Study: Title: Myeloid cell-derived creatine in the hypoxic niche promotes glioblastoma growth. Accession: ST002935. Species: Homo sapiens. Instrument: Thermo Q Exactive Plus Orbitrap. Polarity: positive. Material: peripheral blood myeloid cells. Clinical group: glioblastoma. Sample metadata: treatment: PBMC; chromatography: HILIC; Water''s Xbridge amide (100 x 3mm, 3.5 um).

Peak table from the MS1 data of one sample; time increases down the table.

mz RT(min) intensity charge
299.9410 13.69 7.3e4 -
203.1503 13.69 2.7e4 -
517.8767 13.69 2.7e4 -
381.9439 13.69 2.4e4 -
324.0063 13.69 1.7e4 -
98.0600 13.69 1.6e4 -
372.3469 13.69 1.4e4 -
216.8806 13.69 1.3e4 -
361.9622 13.69 9.4e3 -
124.0870 13.72 1.5e5 -
283.9671 13.72 6.3e4 -
115.0632 13.72 2.1e4 -
229.1412 13.72 1.6e4 -
214.1800 13.72 1.6e4 -
305.9490 13.72 1.6e4 -
183.1241 13.72 1.5e4 -
118.0773 13.72 1.5e4 -
288.2536 13.72 1.4e4 -
365.1568 13.72 1.4e4 -
77.0710 13.76 7.8e4 -
628.3473 13.76 5.6e4 2
495.8949 13.76 2.4e4 -
140.0706 13.76 1.9e4 -
337.8971 13.76 1.9e4 -
419.8998 13.76 1.7e4 -
345.9881 13.76 1.5e4 -
179.9822 13.79 1.7e5 -
397.9179 13.79 2.9e4 -
142.0207 13.79 2.8e4 -
315.9149 13.79 2.7e4 -
305.0273 13.79 2.3e4 -
146.1176 13.79 2.0e4 -
533.8505 13.79 1.7e4 -
208.0750 13.79 1.5e4 -
721.5042 13.79 1.3e4 -
164.0083 13.82 2.6e5 -
206.0775 13.82 1.0e5 -
201.9642 13.82 6.3e4 -
283.0455 13.82 5.6e4 -
570.9984 13.82 4.1e4 -
